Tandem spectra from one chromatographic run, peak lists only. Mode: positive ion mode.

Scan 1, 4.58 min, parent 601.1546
# s [above 33% of base peak]
436.091, 565.083
# m [8-33%]
124.012, 149.995, 181.155, 206.019, 209.113, 214.932, 223.091, 248.035, 249.180, 291.193, 316.155, 322.146, 333.190, 345.143, 377.021, 378.026, 394.083, 396.079, 437.101, 444.008, 454.715, 479.080, 487.950, 501.108, 521.279, 533.018, 556.174, 559.225, 560.570, 566.078, 567.081, 568.084, 568.157, 572.176

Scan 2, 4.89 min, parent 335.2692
# s [above 33% of base peak]
207.098, 287.159, 315.196, 333.203
# m [8-33%]
76.979, 121.099, 125.092, 133.055, 134.066, 155.090, 163.110, 168.921, 172.084, 183.078, 195.096, 205.120, 206.124, 208.104, 210.111, 229.115, 230.963, 235.126, 245.145, 246.155, 247.160, 248.886, 257.976, 258.286, 264.926, 286.148, 288.167, 290.091, 307.207, 312.940, 313.208, 316.200

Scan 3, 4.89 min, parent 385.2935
# s [above 33% of base peak]
93.067, 115.037, 154.986, 157.986, 161.091, 166.077, 181.152, 184.116, 187.104, 207.098, 230.162, 232.924, 241.083, 243.095, 247.168, 251.092, 256.214, 264.900, 275.153, 284.890, 303.139, 307.186, 326.980, 332.154, 346.073, 365.057, 367.216, 383.173, 383.217, 383.261

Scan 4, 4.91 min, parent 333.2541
# s [above 33% of base peak]
207.099, 287.161
# m [8-33%]
118.038, 152.083, 172.088, 206.125, 208.100, 246.156, 247.131, 257.974, 275.161, 275.196, 288.162, 315.194, 331.176
# w [below 8%]
110.096, 121.098, 145.099, 153.094, 174.136, 178.093, 190.100, 193.081, 195.099, 211.061, 222.084, 237.959, 241.138, 245.147, 246.121, 253.123, 260.202, 285.141, 299.108, 311.238, 316.186

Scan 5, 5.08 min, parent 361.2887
# s [above 33% of base peak]
119.083, 138.999, 146.060, 151.109, 154.076, 158.958, 158.981, 163.146, 177.085, 193.081, 195.102, 196.891, 225.096, 226.954, 233.085, 235.131, 263.127, 270.040, 271.199, 282.039, 286.310, 287.161, 299.203, 305.747, 308.796, 315.194, 319.118, 319.883, 320.891, 339.169, 340.219, 345.381, 354.195, 359.048, 359.224, 361.288

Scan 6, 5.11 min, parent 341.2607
# s [above 33% of base peak]
109.100, 135.076, 146.108, 203.139, 261.109, 262.045, 273.185, 323.196, 339.195
# m [8-33%]
49.921, 115.054, 117.065, 151.074, 166.080, 177.093, 205.101, 221.151, 231.065, 236.115, 246.146, 248.823, 252.117, 263.126, 263.160, 275.110, 286.165, 287.122, 289.044, 294.172, 298.042, 299.133, 300.025, 302.218, 315.116, 328.237, 341.261

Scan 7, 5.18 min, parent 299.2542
# s [above 33% of base peak]
105.072, 111.042, 119.080, 133.098, 137.021, 145.103, 156.068, 157.101, 159.152, 173.137, 174.134, 180.978, 190.938, 199.027, 202.105, 214.950, 217.118, 223.180, 232.924, 236.984, 239.072, 245.166, 256.055, 256.265, 256.947, 257.148, 257.253, 262.090, 265.195, 267.069, 270.053, 275.146, 279.109, 279.226, 283.209, 297.234

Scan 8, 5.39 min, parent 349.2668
# s [above 33% of base peak]
347.164
# m [8-33%]
67.044, 119.084, 139.111, 145.061, 173.960, 174.044, 183.075, 189.168, 221.101, 227.173, 269.111, 269.151, 296.882, 311.336, 317.165, 343.190, 346.243, 347.255
# w [below 8%]
142.073, 163.008, 173.132, 177.095, 187.120, 197.111, 201.023, 207.081, 213.133, 243.030, 251.798, 266.025, 271.130, 271.162, 300.911, 301.213, 313.144

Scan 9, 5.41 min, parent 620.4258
# s [above 33% of base peak]
109.058, 133.068, 248.027, 266.114, 283.166, 355.156, 391.217, 392.195, 417.362, 421.181, 511.758
# m [8-33%]
134.092, 200.079, 216.142, 247.111, 250.968, 283.112, 288.165, 293.198, 297.163, 336.867, 337.152, 349.218, 379.316, 381.836, 389.202, 395.968, 397.145, 472.979, 485.811, 500.235, 500.956, 505.425, 539.947, 555.227, 611.422

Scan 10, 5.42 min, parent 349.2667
# s [above 33% of base peak]
347.163
# m [8-33%]
318.151
# w [below 8%]
104.996, 137.053, 140.906, 161.093, 167.143, 172.117, 180.087, 181.093, 181.167, 189.160, 199.117, 220.938, 221.823, 222.013, 223.945, 255.125, 262.898, 264.890, 273.136, 277.113, 280.153, 284.121, 287.044, 287.840, 293.050, 297.098, 301.219, 303.270, 306.164, 310.139, 325.168, 327.663, 339.157, 346.683

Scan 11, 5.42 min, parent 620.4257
# s [above 33% of base peak]
244.134, 268.136, 349.210, 355.163, 356.166, 498.236, 526.244
# m [8-33%]
119.047, 132.896, 133.061, 167.924, 221.050, 235.109, 263.124, 266.108, 269.065, 270.147, 273.118, 282.891, 287.158, 293.118, 311.217, 319.177, 346.168, 359.231, 374.124, 377.190, 396.927, 428.231, 443.197, 461.462, 499.225, 578.429, 581.093, 609.287, 617.954

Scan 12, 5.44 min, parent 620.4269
# s [above 33% of base peak]
355.164
# m [8-33%]
121.063, 216.134, 238.113, 266.113, 267.115, 271.105, 283.099, 288.121, 288.155, 291.156, 293.156, 297.210, 320.071, 335.109, 342.196, 345.854, 349.206, 350.217, 356.161, 361.184, 388.203, 389.245, 403.261, 438.185, 441.190, 442.198, 498.215, 499.230, 539.864, 546.041, 548.302, 566.298
# w [below 8%]
273.121, 421.189, 517.189

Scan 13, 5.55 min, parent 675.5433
# s [above 33% of base peak]
349.213, 350.220
# m [8-33%]
133.096, 160.079, 187.026, 247.769, 268.123, 285.112, 302.197, 310.796, 350.128, 353.110, 357.198, 477.044, 540.748, 660.694
# w [below 8%]
121.102, 177.090, 324.394, 334.148, 345.237, 347.199, 351.214, 372.152, 383.748, 385.247, 486.462, 536.259, 549.111, 563.125, 575.218, 615.183, 630.681, 643.294, 672.270, 672.352

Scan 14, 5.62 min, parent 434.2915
# s [above 33% of base peak]
432.225
# m [8-33%]
164.144, 400.280, 432.308
# w [below 8%]
165.122, 181.155, 210.177, 220.164, 224.162, 225.148, 231.141, 232.055, 249.923, 272.166, 275.278, 281.063, 292.148, 306.143, 307.887, 323.237, 343.179, 351.210, 353.012, 355.155, 356.137, 356.291, 368.116, 376.688, 387.880, 391.277, 394.888, 401.293, 423.844, 427.881, 431.278, 431.946

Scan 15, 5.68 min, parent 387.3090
# s [above 33% of base peak]
385.232
# w [below 8%]
96.934, 121.100, 123.010, 132.149, 137.130, 145.059, 149.019, 158.104, 169.055, 187.112, 188.143, 189.094, 204.890, 233.124, 243.114, 275.123, 287.310, 289.213, 298.186, 304.144, 310.193, 311.210, 320.397, 329.254, 338.887, 341.074, 343.674, 346.109, 346.283, 364.137, 367.151, 368.307, 369.234, 372.175, 385.191

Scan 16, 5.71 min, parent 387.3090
# s [above 33% of base peak]
385.235
# w [below 8%]
121.104, 130.046, 137.082, 161.045, 165.158, 175.149, 179.013, 189.914, 199.145, 216.755, 220.152, 224.061, 243.080, 249.109, 265.935, 272.150, 275.127, 281.101, 285.143, 293.242, 294.224, 298.995, 304.895, 305.133, 317.212, 324.086, 341.008, 343.250, 344.150, 345.044, 357.093, 365.232, 369.286, 370.239, 374.437

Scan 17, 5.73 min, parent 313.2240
# s [above 33% of base peak]
235.124, 261.090, 311.105, 311.217
# m [8-33%]
94.068, 100.045, 137.105, 140.925, 149.055, 157.042, 158.961, 165.045, 170.809, 172.065, 192.901, 215.032, 219.117, 227.137, 235.870, 237.111, 245.070, 255.065, 259.067, 261.951, 267.140, 269.109, 269.131, 270.154, 270.910, 277.134, 288.135, 290.094, 292.138, 295.054, 306.924, 311.188

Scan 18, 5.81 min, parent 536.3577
# s [above 33% of base peak]
155.033, 173.093, 184.800, 211.030, 237.111, 243.143, 273.136, 295.116, 317.227, 326.234, 327.239, 349.227, 417.294, 435.279, 440.277, 441.284, 499.277, 500.298, 501.309, 517.274, 534.215
# m [8-33%]
100.109, 185.131, 200.180, 209.134, 262.132, 314.158, 315.192, 326.728, 335.190, 335.762, 336.167, 382.183, 398.119, 452.254, 494.281

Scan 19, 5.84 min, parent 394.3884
# s [above 33% of base peak]
181.154, 199.169, 287.130
# m [8-33%]
93.067, 100.003, 120.084, 123.081, 127.077, 133.096, 139.109, 145.057, 147.022, 147.125, 152.005, 159.082, 187.143, 193.009, 200.099, 201.057, 212.066, 215.137, 227.090, 232.187, 243.145, 249.182, 255.130, 273.084, 288.133, 293.143, 305.137, 317.205, 333.139, 371.151, 375.219, 376.172, 392.181

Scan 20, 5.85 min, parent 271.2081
# s [above 33% of base peak]
109.103, 123.019, 133.103, 147.016, 147.043, 147.079, 153.067, 154.981, 158.066, 161.096, 173.067, 174.031, 180.040, 181.018, 181.163, 189.135, 189.165, 194.785, 195.102, 209.125, 224.064, 231.129, 240.153, 250.190, 250.909, 255.125, 266.981, 269.131, 269.311

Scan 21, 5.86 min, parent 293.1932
# s [above 33% of base peak]
125.092, 128.059, 129.980, 147.113, 160.130, 165.122, 172.123, 173.124, 175.049, 179.085, 185.130, 205.013, 209.117, 213.162, 217.121, 217.165, 231.161, 233.179, 236.167, 239.066, 242.739, 247.165, 249.185, 250.186, 253.063, 255.123, 260.202, 263.286, 275.202, 277.124, 277.213, 278.210, 287.125, 291.120, 291.190, 291.230

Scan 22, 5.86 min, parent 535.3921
# s [above 33% of base peak]
287.131, 305.142
# m [8-33%]
288.133, 306.145
# w [below 8%]
323.150, 324.155, 440.276

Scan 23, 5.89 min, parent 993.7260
# s [above 33% of base peak]
508.279
# m [8-33%]
472.301, 509.280, 510.278
# w [below 8%]
372.248, 400.245, 511.279

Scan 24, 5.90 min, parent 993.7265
# s [above 33% of base peak]
508.280
# m [8-33%]
472.303, 509.283, 510.276, 511.278
# w [below 8%]
400.246, 408.227, 473.306, 512.284

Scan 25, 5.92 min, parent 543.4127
# s [above 33% of base peak]
293.148
# m [8-33%]
294.151
# w [below 8%]
144.867, 146.031, 155.090, 159.081, 160.085, 177.088, 239.984, 243.130, 245.160, 247.131, 247.168, 255.132, 269.775, 287.130, 292.128, 292.959, 293.303, 295.153, 296.108, 304.158, 305.137, 306.151, 311.155, 315.162, 356.232, 410.218, 443.276, 485.918, 501.051, 503.214, 522.458

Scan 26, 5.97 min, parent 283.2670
# s [above 33% of base peak]
86.913, 95.086, 121.096, 131.090, 133.027, 133.082, 149.099, 157.100, 163.111, 166.142, 169.094, 174.090, 198.063, 199.158, 201.896, 205.119, 219.164, 225.129, 237.159, 243.154, 243.229, 252.153, 257.104, 259.173, 263.125, 263.238, 268.988, 277.224, 280.136

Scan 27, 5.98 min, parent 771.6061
# s [above 33% of base peak]
121.102, 173.085, 188.113, 202.091, 209.111, 273.136, 275.110, 293.146, 293.180, 295.071, 305.152, 311.256, 374.980, 379.181, 385.250, 409.258, 415.211, 424.187, 427.208, 435.204, 495.817, 504.251, 508.294, 510.298, 512.134, 513.283, 531.312, 563.211, 563.286, 564.009, 572.749, 603.017, 603.252, 613.556, 723.396, 758.883

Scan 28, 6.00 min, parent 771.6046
# s [above 33% of base peak]
100.115, 121.102, 123.077, 262.125, 269.011, 271.158, 274.157, 288.124, 294.142, 354.225, 382.142, 387.245, 389.194, 424.185, 430.112, 447.795, 477.757, 508.173, 513.268, 513.307, 519.342, 523.150, 526.259, 530.280, 531.623, 553.152, 555.270, 568.678, 619.274, 656.271, 662.316, 673.730, 730.812, 742.658, 769.365, 769.455

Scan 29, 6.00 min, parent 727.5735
# s [above 33% of base peak]
109.010, 109.102, 171.116, 196.101, 231.105, 243.114, 243.176, 258.081, 263.112, 265.036, 273.129, 279.082, 281.120, 283.103, 287.128, 293.151, 305.133, 337.076, 355.169, 364.198, 371.155, 382.256, 387.296, 389.092, 400.214, 431.206, 457.261, 494.306, 507.199, 535.328, 586.659, 613.338, 641.340, 646.376, 660.473, 696.232

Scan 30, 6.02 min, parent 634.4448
# s [above 33% of base peak]
134.097, 163.121, 229.978, 305.145, 369.177, 387.202, 470.183
# m [8-33%]
146.120, 155.085, 159.086, 181.161, 182.161, 183.170, 191.078, 199.106, 211.099, 230.080, 279.172, 287.127, 288.150, 300.135, 301.136, 302.135, 364.217, 369.114, 370.002, 370.179, 396.972, 399.255, 410.226, 431.120, 557.291, 558.299, 564.310, 575.319, 588.029

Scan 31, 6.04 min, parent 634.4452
# s [above 33% of base peak]
174.963, 263.174, 272.246, 285.143, 287.127, 288.158, 289.166, 293.148, 335.219, 343.225, 353.267, 360.161, 369.179, 370.182, 377.068, 383.201, 386.213, 393.037, 399.208, 419.179, 424.723, 455.214, 462.153, 467.222, 474.180, 492.173, 492.756, 512.237, 513.166, 513.711, 554.268, 557.293, 559.283, 592.314, 609.236, 614.331

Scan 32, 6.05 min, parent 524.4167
# s [above 33% of base peak]
181.159, 271.153, 287.128, 305.143, 506.319
# m [8-33%]
77.034, 95.080, 141.062, 173.096, 181.121, 185.098, 205.087, 212.147, 231.006, 232.997, 237.043, 251.192, 254.815, 259.154, 263.122, 271.045, 276.178, 288.125, 291.170, 292.129, 374.187, 395.210, 402.244, 424.813, 427.282, 431.125, 436.285, 443.217, 507.327, 521.275, 522.265

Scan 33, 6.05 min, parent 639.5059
# s [above 33% of base peak]
135.115, 171.062, 176.033, 234.043, 236.932, 249.175, 271.145, 273.179, 284.102, 287.135, 294.153, 319.161, 321.269, 327.996, 335.124, 340.186, 346.096, 351.075, 372.180, 385.212, 392.252, 413.077, 443.205, 448.175, 457.271, 505.244, 507.129, 529.415, 537.242, 542.296, 565.362, 579.260, 581.168, 598.788, 636.361, 637.381

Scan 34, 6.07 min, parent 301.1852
# s [above 33% of base peak]
85.941, 97.970, 118.066, 119.082, 129.068, 138.008, 162.973, 177.125, 180.968, 197.053, 199.038, 235.122, 243.129, 245.079, 257.186, 273.142, 281.892, 282.316, 285.163, 285.216, 291.147, 296.115, 299.102, 299.167, 299.209, 299.242, 301.187
# m [8-33%]
208.205, 244.133, 255.124, 265.140

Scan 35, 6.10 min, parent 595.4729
# s [above 33% of base peak]
49.064, 158.076, 159.114, 186.096, 200.101, 206.034, 221.125, 225.123, 228.149, 237.103, 249.181, 277.873, 287.121, 293.149, 305.139, 319.234, 336.243, 345.673, 349.167, 366.225, 395.244, 397.225, 407.207, 411.681, 419.149, 431.086, 452.037, 469.755, 510.270, 523.340, 530.260, 533.216, 537.208, 558.350, 582.145, 593.278

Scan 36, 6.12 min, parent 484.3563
# s [above 33% of base peak]
110.920, 119.087, 125.056, 125.096, 140.102, 157.062, 174.107, 190.089, 194.088, 199.159, 223.109, 224.034, 225.080, 240.104, 246.083, 269.072, 287.130, 287.179, 291.135, 305.139, 308.170, 335.266, 345.669, 361.199, 371.227, 386.239, 407.236, 413.165, 418.241, 427.190, 443.756, 449.156, 450.268, 454.273, 471.046, 481.212

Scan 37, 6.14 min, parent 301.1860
# s [above 33% of base peak]
105.069, 122.105, 124.006, 161.093, 165.066, 166.026, 178.008, 181.120, 181.960, 189.127, 235.119, 242.215, 243.142, 243.204, 244.136, 259.137, 264.091, 270.118, 278.146, 282.136, 291.135
# m [8-33%]
111.077, 157.095, 159.119, 175.141, 179.037, 185.097, 201.116, 220.935, 238.113, 249.935, 264.149, 276.905, 293.095

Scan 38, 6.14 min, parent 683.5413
# s [above 33% of base peak]
223.091, 231.132, 257.138, 257.183, 258.909, 287.125, 291.081, 293.142, 299.160, 303.149, 305.135, 324.218, 341.181, 345.240, 351.074, 370.201, 415.227, 431.260, 432.886, 438.161, 466.152, 468.372, 483.239, 484.221, 493.320, 538.755, 603.261, 608.007, 612.816, 627.291, 651.314, 655.231, 665.752, 674.211, 680.495, 681.325

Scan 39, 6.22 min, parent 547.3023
# s [above 33% of base peak]
120.053, 135.002, 164.047, 191.130, 195.102, 205.122, 208.145, 224.165, 227.056, 231.032, 246.121, 287.144, 289.183, 301.143, 303.184, 305.152, 313.185, 331.193, 343.073, 344.087, 346.158, 350.170, 358.926, 359.178, 363.708, 401.672, 405.466, 411.807, 426.824, 452.202, 465.260, 480.829, 490.301, 492.105, 509.294, 529.368

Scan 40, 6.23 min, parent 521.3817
# s [above 33% of base peak]
134.097, 202.081, 292.186, 435.257, 453.272
# m [8-33%]
153.162, 162.092, 196.203, 203.088, 205.124, 209.053, 224.202, 240.919, 250.196, 265.020, 271.103, 281.084, 293.189, 307.111, 354.137, 358.715, 365.155, 370.138, 376.692, 391.270, 392.270, 408.075, 412.144, 436.266, 454.284, 460.241, 468.686, 474.352, 498.504, 518.252, 519.278

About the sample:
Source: Cyanobacteria
MS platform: maXis
Preparation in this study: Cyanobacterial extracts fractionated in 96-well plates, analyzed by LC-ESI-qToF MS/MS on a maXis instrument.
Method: LC-ESI-qToF MS/MS, maXis
Study: Cyanobacteria
